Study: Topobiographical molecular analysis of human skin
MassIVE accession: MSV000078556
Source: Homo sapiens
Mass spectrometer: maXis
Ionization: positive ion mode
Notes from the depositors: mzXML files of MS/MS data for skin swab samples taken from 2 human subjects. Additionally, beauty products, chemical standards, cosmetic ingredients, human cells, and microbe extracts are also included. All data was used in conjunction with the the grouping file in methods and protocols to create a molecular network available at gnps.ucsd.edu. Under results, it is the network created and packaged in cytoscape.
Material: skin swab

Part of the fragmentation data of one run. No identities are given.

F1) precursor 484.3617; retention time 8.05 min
{"mass_to_charge": [173.1534, 231.1951, 115.1115, 481.8709, 214.1553, 233.1741, 482.3723, 117.0904, 243.1759, 269.7189, 289.2369, 175.1322, 272.1968, 291.2163, 174.1563, 298.7397, 347.2786, 185.1337, 301.2174, 405.3201, 241.1997, 349.2568], "i": [100, 45, 42, 32, 31, 25, 23, 23, 20, 19, 18, 17, 13, 12, 11, 10, 10, 10, 8, 8, 8, 7]}

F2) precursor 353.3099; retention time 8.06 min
{"mass_to_charge": [313.2967, 118.0587, 351.7908, 316.7725, 332.3012, 331.2972, 137.1320, 184.0704, 264.2657], "i": [100, 91, 88, 71, 62, 59, 56, 56, 44]}

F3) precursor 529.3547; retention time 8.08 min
{"mass_to_charge": [449.3825, 450.3871, 240.1513, 283.1759, 451.3828, 177.1093, 239.1488, 221.1431, 133.0840, 450.3391, 189.0153, 202.0305, 117.0892, 148.9910, 257.0650, 300.2913, 501.8162, 204.1402, 255.2735, 503.8268, 111.1195, 127.9551], "i": [100, 32, 16, 15, 15, 12, 12, 11, 9, 7, 7, 7, 7, 7, 7, 7, 7, 6, 6, 6, 6, 6]}

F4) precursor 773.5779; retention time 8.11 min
{"mass_to_charge": [612.5918, 613.5927, 233.1740, 117.0907, 264.2710, 175.1322, 312.3247, 594.5804, 291.2144, 282.2786, 614.6041, 300.2931, 115.1109, 109.1012, 772.0046, 157.1232, 610.6059, 465.3450, 252.2675, 234.1773, 350.2723, 425.3172], "i": [100, 32, 31, 22, 20, 20, 13, 12, 11, 10, 8, 8, 7, 7, 7, 7, 7, 6, 6, 6, 5, 5]}

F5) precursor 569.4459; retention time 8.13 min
{"mass_to_charge": [561.4200, 560.9177, 157.1223, 561.9168, 215.1613, 563.3950, 290.7230, 233.1739, 175.1325, 563.8954, 564.4043, 158.1256, 291.2242, 493.4071, 567.4315, 204.1597, 562.4167, 115.0767, 117.0914, 264.2724, 527.3490, 505.3356], "i": [100, 92, 41, 33, 32, 32, 29, 29, 21, 20, 20, 19, 18, 17, 16, 15, 13, 12, 11, 11, 11, 10]}

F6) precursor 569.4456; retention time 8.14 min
{"mass_to_charge": [560.9185, 561.4216, 157.1218, 563.3956, 561.9213, 233.1757, 563.8975, 493.4086, 215.1636, 291.2243, 290.7216, 117.0909, 235.1607, 115.0737, 320.2481, 322.2265, 133.0861, 262.2053, 175.1335, 562.4202, 177.1214, 331.2490], "i": [100, 56, 49, 35, 31, 18, 17, 17, 16, 16, 15, 15, 13, 9, 9, 9, 8, 8, 7, 6, 6, 6]}

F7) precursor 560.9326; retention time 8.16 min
{"mass_to_charge": [157.1220, 215.1622, 233.1754, 235.1607, 290.7247, 206.1408, 262.2065, 291.2195, 273.2057, 175.1318, 115.0747, 331.2463, 293.2026, 264.1801, 117.0916, 348.7678, 319.7465, 389.2886, 349.2605, 251.1837, 262.7048, 322.2223], "i": [100, 44, 34, 32, 30, 28, 25, 24, 23, 21, 18, 18, 18, 17, 15, 15, 15, 14, 13, 12, 10, 9]}

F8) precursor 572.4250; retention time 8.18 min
{"mass_to_charge": [569.9327, 569.4327, 561.4180, 560.9177, 570.4357, 157.1216, 563.3958, 561.9222, 215.1638, 563.8943, 206.1395, 264.1801, 290.7215, 175.1325, 233.1762, 564.3987, 235.1593, 562.4199, 115.0749, 117.0908, 262.2028, 322.2200], "i": [100, 72, 55, 43, 42, 36, 32, 28, 17, 16, 16, 11, 10, 10, 10, 9, 9, 8, 7, 7, 7, 6]}

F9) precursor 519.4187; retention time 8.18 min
{"mass_to_charge": [510.8925, 511.3936, 513.3716, 173.1538, 269.7191, 511.8964, 115.1114, 513.8730, 231.1947, 214.1551, 298.7387, 327.7650, 233.1732, 512.3943, 481.8680, 272.1980, 243.1763, 117.0910, 289.2369, 301.2168, 299.2433, 347.2750], "i": [100, 54, 35, 32, 29, 23, 21, 17, 13, 13, 12, 11, 10, 9, 8, 8, 8, 8, 8, 8, 7, 6]}

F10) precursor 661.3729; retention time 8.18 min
{"mass_to_charge": [541.4077, 659.4772, 650.9721, 651.4725, 542.4104, 177.1129, 239.0835, 653.4495, 133.0852, 233.1757, 254.1394, 265.1003, 653.9353, 353.2108, 283.1075, 525.3210, 265.1634, 325.2609, 558.4027, 336.7630, 355.7946, 184.0731], "i": [100, 98, 44, 41, 38, 35, 35, 29, 28, 25, 24, 22, 21, 19, 18, 18, 18, 18, 18, 17, 17, 16]}

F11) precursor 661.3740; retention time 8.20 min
{"mass_to_charge": [541.4066, 659.4799, 650.9719, 239.0854, 542.4087, 651.4712, 142.9379, 133.0838, 265.1006, 653.4420, 581.4563, 331.1773, 287.1489, 309.1250, 221.1380, 309.1895, 557.4051, 243.1485, 524.8278, 283.1147, 274.1686, 243.1147], "i": [100, 37, 34, 29, 25, 20, 20, 16, 16, 16, 14, 12, 12, 12, 11, 11, 11, 11, 11, 10, 10, 9]}

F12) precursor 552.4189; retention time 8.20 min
{"mass_to_charge": [157.1216, 175.1332, 117.0907, 291.2150, 158.1260, 233.1729, 215.1629, 349.2609, 195.1510, 407.3013, 523.3895, 173.1189, 234.1743, 425.3079, 465.3440, 292.7284, 542.3961, 310.2303, 292.2150, 540.3993, 320.2435, 262.2029], "i": [100, 90, 63, 43, 40, 38, 29, 24, 23, 20, 18, 18, 16, 16, 13, 12, 12, 11, 11, 11, 11, 10]}

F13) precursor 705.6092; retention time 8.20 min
{"mass_to_charge": [184.0732, 585.4335, 125.0001, 185.0756, 586.4373, 703.5737, 239.0837, 142.9379, 151.0326, 604.4436], "i": [100, 25, 15, 9, 8, 6, 5, 4, 4, 4]}

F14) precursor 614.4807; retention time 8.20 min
{"mass_to_charge": [537.4348, 605.9514, 606.4551, 606.9509, 189.1498, 269.7223, 311.2958, 131.1074, 117.0879, 301.2169, 538.4322, 607.4493, 612.4360, 608.4579, 232.1949, 499.3687, 612.4894, 191.1501, 609.4265, 385.8041, 312.2991, 123.1014], "i": [100, 93, 90, 54, 46, 42, 35, 32, 27, 26, 25, 22, 22, 21, 21, 19, 19, 19, 19, 18, 17, 17]}

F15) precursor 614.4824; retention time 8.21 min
{"mass_to_charge": [605.9493, 131.1057, 537.4322, 608.4222, 606.4562, 607.4534, 606.9525, 133.0845, 173.1544, 233.1742, 611.4510, 329.2396, 193.1331, 607.9556, 608.9263, 581.4405, 559.4341, 241.1972, 364.7729, 533.4014, 612.5886, 132.1113], "i": [100, 86, 75, 66, 60, 40, 39, 32, 31, 31, 31, 30, 27, 27, 27, 26, 23, 23, 23, 23, 22, 21]}

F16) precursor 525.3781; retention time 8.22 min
{"mass_to_charge": [522.3851, 522.8849, 513.8708, 521.8814, 514.3726, 513.3723, 173.1521, 214.1547, 523.3864, 272.1969, 243.1738, 115.1120, 514.8712, 301.2180, 231.1962, 301.7208, 272.6978, 185.1342, 330.2361, 174.1544, 215.1599, 117.0896], "i": [100, 61, 38, 31, 23, 21, 20, 18, 15, 12, 11, 10, 8, 8, 7, 6, 5, 5, 5, 5, 4, 4]}

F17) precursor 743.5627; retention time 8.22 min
{"mass_to_charge": [173.1538, 231.1949, 233.1745, 115.1117, 214.1545, 269.7184, 289.2368, 298.7393, 175.1323, 117.0910, 243.1761, 347.2791, 405.3205, 291.2159, 270.2220, 174.1554, 327.7615, 272.1960, 185.1334, 647.4694, 241.1989, 463.3622], "i": [100, 41, 33, 33, 26, 23, 22, 22, 21, 17, 16, 11, 11, 10, 9, 9, 9, 9, 9, 7, 7, 6]}

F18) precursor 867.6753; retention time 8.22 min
{"mass_to_charge": [173.1538, 117.0910, 115.1108, 232.1940, 175.1306, 116.1181, 157.1206, 865.6209, 710.6559, 756.5403, 231.1945, 866.0721, 115.0758, 328.7658, 864.5317, 864.6509, 850.1031, 108.0825, 292.2235, 581.3846, 601.4183, 757.0289], "i": [100, 63, 56, 37, 36, 34, 34, 34, 33, 33, 32, 30, 27, 27, 27, 27, 25, 23, 23, 23, 23, 23]}

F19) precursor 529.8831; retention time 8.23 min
{"mass_to_charge": [521.3588, 521.8554, 307.1016, 173.1532, 423.1848, 247.0475, 191.0207, 522.3583, 189.0038, 251.0581, 280.1826, 231.1934, 365.1439, 222.1409, 251.1672, 115.1091, 249.0596, 523.3657, 117.0918, 211.0298, 289.1000, 232.1972], "i": [100, 63, 57, 40, 35, 24, 24, 24, 23, 23, 22, 22, 21, 20, 20, 20, 20, 20, 19, 17, 17, 17]}

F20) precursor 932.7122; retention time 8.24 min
{"mass_to_charge": [612.5931, 284.2925, 613.5994, 594.5763, 266.2833, 254.2820, 882.7502, 891.6279, 599.5212, 601.5073, 295.3226, 595.5842, 881.7529, 929.6841, 175.1397, 149.1338, 291.2064, 347.1447, 930.6689, 931.1442, 97.1016, 109.0998], "i": [100, 32, 24, 20, 16, 10, 9, 9, 9, 7, 7, 6, 6, 6, 6, 6, 6, 6, 6, 6, 5, 5]}

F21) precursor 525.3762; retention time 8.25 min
{"mass_to_charge": [522.3835, 522.8855, 513.8703, 521.8820, 173.1528, 514.3724, 513.3683, 523.3866, 272.1957, 214.1542, 115.1120, 243.1747, 301.2172, 231.1951, 272.6972, 185.1317, 514.8724, 174.1552, 330.2370, 233.1747], "i": [100, 58, 45, 40, 28, 23, 20, 19, 15, 14, 13, 10, 8, 8, 7, 7, 6, 5, 5, 4]}

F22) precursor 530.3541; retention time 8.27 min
{"mass_to_charge": [247.0509, 521.3512, 115.1129, 521.8564, 173.1532, 528.8382, 423.1935, 249.0602, 522.3560, 481.2331, 365.1426, 307.1006, 289.0946, 309.0978, 189.0047, 209.0292, 207.0190, 347.1348, 465.3455, 338.2247, 265.0669, 525.3959], "i": [100, 66, 62, 60, 56, 46, 42, 38, 36, 36, 35, 34, 33, 31, 29, 28, 28, 28, 28, 25, 24, 24]}

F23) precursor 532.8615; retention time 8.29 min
{"mass_to_charge": [530.3391, 531.3372, 530.8395, 521.3515, 247.0486, 191.0220, 529.8677, 249.0615, 521.8530, 173.1557, 305.0823, 522.3566, 211.0272, 307.1006, 251.0558, 115.1110, 193.0203, 524.8995, 231.1941, 365.1443, 407.1690, 363.1333], "i": [100, 76, 56, 19, 18, 17, 16, 16, 14, 13, 13, 12, 11, 11, 11, 10, 10, 10, 10, 10, 8, 7]}

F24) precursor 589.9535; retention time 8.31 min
{"mass_to_charge": [157.1219, 215.1599, 233.1748, 261.7047, 291.2148, 262.2044, 349.2639, 273.2044, 158.1257, 175.1350, 206.1357, 177.1159, 285.1214, 505.3796, 195.1509, 342.3604, 235.1605, 558.4376, 331.2360, 117.0895, 159.1389, 173.1563], "i": [100, 50, 44, 44, 41, 40, 38, 37, 36, 35, 28, 25, 25, 25, 23, 23, 22, 22, 21, 20, 20, 20]}

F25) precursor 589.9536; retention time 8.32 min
{"mass_to_charge": [157.1210, 215.1632, 291.2223, 233.1735, 262.2090, 319.7427, 348.7730, 175.1330, 158.1231, 264.1808, 235.1659, 274.2052, 389.2883, 290.7222, 115.0770, 176.1355, 206.1390, 270.7083, 293.2031, 586.4431, 424.3218, 117.0891], "i": [100, 48, 40, 39, 37, 31, 25, 24, 24, 24, 23, 22, 22, 21, 21, 17, 17, 17, 17, 16, 16, 15]}

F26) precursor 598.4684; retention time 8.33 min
{"mass_to_charge": [589.9403, 590.4396, 117.0898, 157.1206, 233.1738, 596.5112, 590.9434, 319.7477, 291.2238, 206.1368, 592.9171, 593.4150, 349.2653, 251.1841, 447.3261, 592.4146, 290.7294, 331.2426, 215.1669, 595.9104, 293.1936, 320.2439], "i": [100, 77, 50, 40, 31, 29, 23, 23, 20, 18, 16, 15, 15, 14, 13, 13, 13, 13, 12, 11, 10, 10]}

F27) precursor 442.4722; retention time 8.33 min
{"mass_to_charge": [424.4525, 425.4501, 205.1663, 400.2285, 117.0884, 183.2052, 105.0695, 125.1301, 394.4336, 406.4349, 137.1317, 349.2628, 380.4248, 407.4273], "i": [100, 18, 11, 9, 9, 9, 8, 8, 8, 8, 8, 8, 7, 5]}

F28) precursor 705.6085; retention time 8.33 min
{"mass_to_charge": [184.0733, 124.9995, 185.0767], "i": [100, 11, 4]}

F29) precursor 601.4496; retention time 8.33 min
{"mass_to_charge": [598.4509, 598.9531, 599.4515, 590.4393, 589.9382, 157.1216, 592.4135, 590.9357, 592.9164, 313.2090, 117.0905, 233.1739, 115.0728, 215.1635, 175.1331, 290.7251, 591.4476, 264.1794, 429.2823, 158.1284, 293.1989, 593.4180], "i": [100, 80, 47, 31, 28, 20, 20, 16, 13, 11, 10, 10, 10, 9, 7, 6, 6, 6, 6, 5, 5, 5]}

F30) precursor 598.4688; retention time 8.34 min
{"mass_to_charge": [589.9385, 590.4399, 157.1217, 590.9414, 592.4202, 233.1738, 596.5056, 290.7235, 117.0905, 215.1630, 592.9164, 175.1329, 262.2042, 322.7231, 273.2037, 235.1591, 291.2219, 429.2812, 579.4874, 349.2587, 99.0810, 348.7650], "i": [100, 76, 43, 28, 24, 24, 18, 17, 17, 17, 13, 12, 11, 10, 9, 9, 7, 7, 7, 6, 6, 6]}

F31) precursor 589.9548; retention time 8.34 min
{"mass_to_charge": [157.1215, 215.1615, 233.1749, 290.7234, 117.0894, 319.7437, 235.1600, 273.2054, 99.0808, 264.1803, 331.2471, 262.2095, 389.2937, 175.1337, 158.1261, 206.1400, 115.0746, 429.2874, 320.2444, 291.2213, 234.1780, 293.2023], "i": [100, 43, 43, 43, 28, 28, 26, 25, 22, 21, 21, 19, 19, 18, 17, 16, 15, 14, 12, 12, 12, 11]}

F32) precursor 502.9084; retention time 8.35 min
{"mass_to_charge": [173.1533, 175.1323, 233.1741, 117.0907, 115.1115, 291.2155, 349.2574, 231.1942, 407.2985, 234.1782, 174.1556, 176.1354, 465.3379, 115.0756, 232.1912, 425.3073, 289.2362, 292.2167, 118.0942, 203.1630, 483.3506], "i": [100, 62, 60, 47, 41, 39, 19, 12, 12, 10, 9, 9, 8, 8, 6, 6, 5, 5, 5, 4, 4]}

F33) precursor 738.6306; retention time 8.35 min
{"mass_to_charge": [145.1219, 289.2369, 173.1525, 233.1740, 175.1317, 115.1118, 217.1788, 117.0908, 231.1949, 721.5825, 361.2932, 146.1251, 290.2390, 269.7185, 433.3520, 232.1853, 174.1561, 291.2172, 347.2795, 176.1331, 218.1826, 505.4018], "i": [100, 66, 61, 36, 33, 27, 25, 19, 19, 13, 12, 11, 11, 11, 11, 10, 9, 8, 8, 7, 7, 7]}

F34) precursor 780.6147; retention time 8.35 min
{"mass_to_charge": [173.1528, 115.1107, 117.0889, 175.1330, 772.0763, 233.1753, 231.1911, 289.2357, 778.6003, 776.5644, 184.0741, 772.5848, 311.2198, 115.0742, 347.2721, 430.2932, 777.0502, 778.5403, 370.2677, 371.2455], "i": [100, 90, 62, 41, 37, 31, 29, 22, 20, 19, 19, 17, 15, 15, 15, 14, 13, 12, 12, 12]}

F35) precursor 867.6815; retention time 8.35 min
{"mass_to_charge": [173.1534, 115.1107, 117.0904, 231.1945, 233.1749, 175.1313, 234.1778, 291.2167, 157.1231, 289.2393, 214.1503, 487.3257, 860.1442, 311.2249, 232.1945, 866.0541, 159.1347, 427.3047, 174.1531, 429.2739, 369.2595, 99.0817], "i": [100, 54, 49, 48, 33, 30, 27, 21, 15, 14, 14, 13, 13, 11, 11, 10, 10, 10, 9, 9, 9, 9]}

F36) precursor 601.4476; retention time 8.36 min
{"mass_to_charge": [598.4524, 598.9536, 599.4557, 589.9395, 157.1224, 590.4398, 592.4181, 590.9418, 592.9161, 215.1652, 264.1830, 117.0907, 233.1763, 591.4433, 319.7439, 175.1322, 115.0744, 290.7245, 235.1597, 291.2198, 273.2054, 206.1379], "i": [100, 95, 61, 36, 32, 26, 20, 19, 12, 12, 10, 10, 8, 8, 8, 8, 8, 7, 7, 7, 6, 6]}

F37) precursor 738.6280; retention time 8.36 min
{"mass_to_charge": [145.1222, 173.1531, 289.2367, 217.1790, 361.2936, 233.1740, 175.1333, 231.1946, 117.0906, 721.5831, 146.1253, 115.1115, 291.2143, 269.7169, 433.3513, 290.2401, 218.1835, 115.0743, 347.2785, 349.2580, 722.5854, 298.7425], "i": [100, 51, 46, 29, 21, 20, 20, 16, 16, 14, 14, 13, 11, 10, 9, 9, 8, 7, 5, 5, 5, 5]}

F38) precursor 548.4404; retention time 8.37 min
{"mass_to_charge": [539.9133, 540.4139, 542.3907, 173.1540, 542.8910, 540.9164, 233.1738, 117.0905, 231.1949, 115.1124, 298.7382, 243.1763, 541.4166, 269.7188, 174.1567, 327.7606, 270.2210, 301.2161, 328.2635, 543.3938, 175.1329, 214.1552], "i": [100, 69, 30, 22, 19, 17, 17, 15, 13, 13, 11, 11, 11, 10, 10, 9, 7, 6, 6, 6, 6, 5]}

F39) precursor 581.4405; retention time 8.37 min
{"mass_to_charge": [157.1218, 233.1746, 291.2161, 175.1325, 117.0912, 215.1627, 579.4838, 173.1544, 465.3413, 99.0804, 407.3014, 271.2647, 216.1663, 321.2569, 349.2587, 578.7761, 301.2110, 115.0750, 378.2767, 118.0924, 330.2382, 269.7190], "i": [100, 57, 50, 46, 45, 32, 24, 20, 18, 15, 15, 15, 14, 14, 14, 13, 13, 13, 13, 12, 11, 11]}

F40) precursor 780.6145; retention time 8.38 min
{"mass_to_charge": [173.1534, 115.1113, 117.0908, 231.1956, 233.1733, 175.1317, 772.0801, 778.6142, 371.2391, 174.1554, 289.2358, 772.5885, 99.0799, 101.0948, 429.2826, 185.1317, 298.7431, 234.1781, 350.2564, 486.3520, 116.1146, 291.2198], "i": [100, 44, 43, 24, 20, 20, 17, 17, 13, 12, 12, 11, 11, 10, 9, 9, 8, 7, 7, 7, 7, 7]}

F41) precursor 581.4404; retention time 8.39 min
{"mass_to_charge": [233.1733, 157.1223, 175.1316, 291.2170, 117.0893, 578.7755, 215.1620, 273.2043, 298.7398, 349.2599, 158.1234, 115.1112, 292.2199, 115.0748, 244.1673, 123.0439, 579.4709, 407.2958, 523.3861, 579.9120, 269.7139, 290.2368], "i": [100, 98, 76, 39, 38, 37, 36, 26, 24, 24, 23, 21, 19, 18, 17, 16, 16, 15, 15, 15, 14, 13]}

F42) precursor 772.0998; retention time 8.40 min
{"mass_to_charge": [173.1531, 231.1953, 289.2372, 115.1119, 117.0899, 175.1325, 233.1749, 327.7589, 356.7843, 298.7394, 386.2979, 269.7207, 291.2176, 347.2789, 232.1998, 299.2414, 365.7866, 407.2974, 328.2579, 539.9193, 443.8449, 385.8024], "i": [100, 55, 46, 37, 35, 32, 31, 25, 23, 23, 17, 16, 16, 15, 14, 14, 14, 14, 13, 13, 13, 12]}

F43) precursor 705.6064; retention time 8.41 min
{"mass_to_charge": [184.0734, 124.9993, 703.5317, 185.0740, 233.1739], "i": [100, 10, 10, 6, 4]}

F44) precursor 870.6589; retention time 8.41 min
{"mass_to_charge": [868.1580, 867.6561, 868.6584, 173.1534, 233.1739, 115.1117, 231.1950, 117.0903], "i": [100, 100, 58, 17, 8, 8, 8, 7]}

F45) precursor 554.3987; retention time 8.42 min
{"mass_to_charge": [551.4056, 551.9076, 550.9044, 542.8923, 552.4080, 542.3903, 543.3934, 173.1528, 243.1753, 214.1543, 272.1965, 231.1948, 115.1110, 543.8935, 174.1559, 301.2194], "i": [100, 67, 63, 24, 19, 17, 14, 12, 9, 9, 8, 8, 7, 6, 5, 4]}

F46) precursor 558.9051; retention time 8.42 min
{"mass_to_charge": [550.3782, 550.8773, 173.1526, 280.1847, 305.0945, 231.1985, 117.0914, 551.3705, 551.8807, 115.1125, 363.1340, 553.9242, 247.0492, 539.9131, 309.2043, 307.1067, 555.3960, 251.1623, 174.1506, 367.7447, 523.2530, 252.1611], "i": [100, 95, 68, 47, 33, 33, 32, 32, 32, 31, 29, 26, 24, 24, 23, 22, 21, 20, 20, 17, 17, 17]}

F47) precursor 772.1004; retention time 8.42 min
{"mass_to_charge": [173.1542, 231.1954, 117.0902, 298.7390, 115.1120, 233.1745, 289.2374, 269.7194, 175.1326, 347.2776, 327.7598, 232.2002, 356.7818, 159.1372, 174.1561, 299.2417, 405.3160, 301.2198, 328.2599, 270.2214, 309.2219, 627.5189], "i": [100, 56, 42, 41, 41, 40, 30, 24, 23, 22, 22, 20, 20, 20, 16, 15, 13, 13, 12, 11, 11, 10]}

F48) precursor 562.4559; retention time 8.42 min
{"mass_to_charge": [559.8629, 560.3611, 559.3871, 559.3665, 560.8627, 173.1537, 553.9269, 558.8892, 550.3778, 554.4324, 193.0151, 231.1959, 191.0221, 249.0591, 115.1109, 551.3785, 247.0488, 367.1368, 550.8787, 175.1292, 365.1470, 280.1837], "i": [100, 100, 94, 76, 53, 47, 45, 44, 35, 33, 31, 27, 24, 23, 22, 20, 19, 17, 16, 15, 15, 14]}

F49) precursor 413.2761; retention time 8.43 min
{"mass_to_charge": [396.4192, 395.3668, 159.1157, 165.1233, 110.1010, 107.0825, 151.1105, 261.2476, 163.1086, 213.1631, 394.4091, 152.1523, 111.0711, 179.1805, 228.1842, 396.3683, 273.2317, 105.0688, 144.0932, 171.1113, 287.2726, 241.2375], "i": [100, 80, 71, 57, 46, 43, 43, 43, 41, 41, 41, 39, 38, 38, 38, 38, 36, 34, 34, 34, 34, 33]}

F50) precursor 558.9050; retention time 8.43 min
{"mass_to_charge": [550.3775, 550.8788, 173.1531, 115.1114, 307.1049, 231.1934, 551.8801, 193.0181, 191.0199, 553.9243, 556.4355, 247.0477, 555.3881, 551.3708, 309.2078, 305.0857, 338.7247, 365.1468, 347.1342, 367.1438, 231.0540, 289.2333], "i": [100, 54, 50, 43, 30, 29, 25, 24, 22, 21, 21, 21, 19, 19, 18, 17, 16, 16, 16, 15, 15, 14]}

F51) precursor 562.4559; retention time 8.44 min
{"mass_to_charge": [560.3596, 559.3618, 559.8648, 560.8622, 550.3749, 558.8887, 553.9333, 231.1929, 551.3785, 554.4267, 173.1531, 193.0189, 307.1038, 423.1883, 209.0276, 550.8796, 365.1401, 115.1108, 539.2548, 539.9088, 251.0650, 251.1571], "i": [100, 81, 75, 66, 27, 27, 23, 23, 17, 16, 15, 14, 13, 12, 12, 11, 11, 10, 9, 9, 9, 9]}

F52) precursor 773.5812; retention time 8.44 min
{"mass_to_charge": [175.1333, 233.1739, 173.1537, 117.0901, 115.1129, 231.1938, 289.2359, 291.2148, 269.7211, 349.2614, 214.1555, 243.1739, 174.1524, 298.7397, 232.1974, 308.2403, 173.1165, 234.1790, 292.2209, 463.3636, 327.7654, 347.2801], "i": [100, 86, 78, 61, 49, 46, 40, 39, 27, 26, 24, 22, 22, 22, 20, 18, 17, 17, 16, 15, 15, 15]}

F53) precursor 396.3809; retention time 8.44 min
{"mass_to_charge": [159.1165, 105.0693, 133.1010, 276.2756, 275.2747, 121.0991, 255.2082, 145.1008, 175.1451, 131.0870, 213.1612, 111.1184, 199.1534, 147.1163, 125.1318, 301.2886, 261.2556, 119.0880, 247.2443, 173.1306, 157.0984, 117.0692], "i": [100, 95, 89, 79, 71, 68, 67, 66, 63, 59, 59, 54, 54, 46, 42, 40, 37, 36, 36, 35, 34, 33]}

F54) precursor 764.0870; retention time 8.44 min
{"mass_to_charge": [231.1938, 173.1531, 289.2342, 598.5790, 599.5804, 175.1336, 115.1111, 580.5609, 117.0912, 582.5646, 761.6424, 442.4615, 443.4617, 291.2192, 159.1349, 115.0750, 184.0720, 760.5849, 761.5450, 581.5734, 347.2806, 764.0810], "i": [100, 81, 43, 42, 38, 38, 31, 30, 30, 29, 28, 27, 26, 23, 22, 22, 22, 22, 22, 21, 20, 19]}

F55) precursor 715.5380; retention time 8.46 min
{"mass_to_charge": [175.1327, 233.1746, 117.0901, 291.2141, 349.2555, 575.4897, 234.1806, 367.2689, 657.4565, 292.2135, 465.3533, 176.1321, 115.1113, 135.1086, 173.1549, 313.2720, 350.2607, 251.1922, 289.1983, 310.2286, 326.3015, 407.2993], "i": [100, 72, 66, 26, 24, 23, 13, 12, 12, 11, 10, 10, 9, 9, 9, 9, 8, 7, 7, 7, 7, 7]}

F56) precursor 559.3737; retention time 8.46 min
{"mass_to_charge": [249.0636, 365.1405, 231.0523, 553.9249, 173.1517, 307.0995, 309.1094, 557.4372, 289.0910, 557.8615, 251.0570, 309.1999, 280.1803, 550.3799, 247.0460, 249.0437, 363.1297, 423.1914, 347.1330, 280.0418, 550.0229, 115.1110], "i": [100, 41, 41, 41, 40, 40, 40, 39, 37, 37, 34, 33, 32, 31, 29, 27, 25, 25, 24, 23, 23, 22]}

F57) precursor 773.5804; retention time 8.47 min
{"mass_to_charge": [233.1735, 175.1333, 117.0907, 173.1528, 291.2155, 231.1936, 115.1119, 327.7586, 269.7191, 234.1786, 214.1572, 407.3000, 115.0744, 350.2613, 176.1364, 349.2576, 159.1370, 405.3206, 231.1594, 241.2033, 581.4396, 270.7135], "i": [100, 72, 64, 63, 51, 35, 30, 25, 22, 18, 15, 15, 15, 14, 13, 13, 13, 13, 13, 12, 11, 11]}

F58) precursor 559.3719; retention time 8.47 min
{"mass_to_charge": [249.0612, 550.3778, 251.0569, 554.4380, 247.0476, 557.8604, 115.1108, 365.1464, 209.0307, 551.3721, 191.0187, 367.1447, 557.4402, 189.0043, 550.8690, 231.1991, 423.1833, 463.2271, 309.1004, 173.1494, 193.0186, 363.1398], "i": [100, 79, 65, 60, 59, 56, 52, 50, 49, 47, 45, 38, 37, 35, 35, 32, 31, 31, 30, 29, 29, 29]}

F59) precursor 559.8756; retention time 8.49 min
{"mass_to_charge": [550.3763, 550.8802, 247.0451, 173.1527, 249.0602, 551.3740, 553.9280, 209.0295, 289.0950, 307.0984, 280.1826, 557.4390, 554.4225, 291.2150, 115.1110, 558.3558, 363.1270, 365.1388, 423.1873, 207.0207, 539.2815, 231.1954], "i": [100, 52, 44, 42, 40, 38, 33, 31, 29, 29, 26, 25, 23, 23, 22, 21, 20, 19, 19, 19, 19, 17]}

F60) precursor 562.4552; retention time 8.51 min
{"mass_to_charge": [559.3640, 559.8632, 560.3605, 560.8583, 247.0477, 249.0588, 558.8921, 551.3840, 173.1536, 309.0972, 175.1322, 550.8817, 365.1444, 191.0180, 554.4288, 553.9352, 207.0191, 551.8807, 251.0603, 307.0967, 117.0886, 347.1320], "i": [100, 99, 91, 61, 24, 20, 20, 18, 17, 17, 16, 16, 15, 15, 15, 12, 12, 10, 10, 10, 9, 9]}

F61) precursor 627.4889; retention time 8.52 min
{"mass_to_charge": [618.9628, 115.0755, 619.4614, 157.1218, 619.9657, 233.1724, 175.1343, 215.1665, 158.1214, 117.0934, 291.2183, 553.3707, 622.4457, 570.3672, 173.1565, 295.1884, 621.9387, 353.2314, 620.2001, 389.2856, 512.4130, 235.1655], "i": [100, 55, 49, 44, 43, 31, 30, 22, 21, 21, 20, 20, 19, 19, 18, 18, 18, 18, 18, 17, 16, 16]}

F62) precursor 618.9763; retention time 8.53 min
{"mass_to_charge": [157.1227, 215.1634, 233.1753, 290.7244, 115.0757, 117.0910, 319.7481, 264.1838, 206.1435, 273.2039, 262.2063, 291.2175, 541.4125, 331.2473, 158.1223, 176.1375, 99.0791, 322.2234, 175.1330, 293.2015, 389.2862, 235.1583], "i": [100, 69, 43, 34, 34, 32, 28, 27, 25, 24, 20, 17, 17, 15, 14, 14, 13, 13, 13, 12, 12, 12]}

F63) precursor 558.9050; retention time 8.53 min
{"mass_to_charge": [550.8781, 550.3754, 173.1511, 115.1103, 551.3810, 231.1931, 553.9275, 555.3906, 247.0473, 249.0612, 555.8918, 175.1331, 481.2247, 407.3033, 233.1738, 309.2054, 251.0530, 307.0813, 117.0909, 309.7037, 463.3587, 291.2168], "i": [100, 98, 83, 44, 31, 29, 28, 24, 22, 21, 19, 19, 19, 18, 17, 15, 13, 12, 12, 12, 12, 11]}
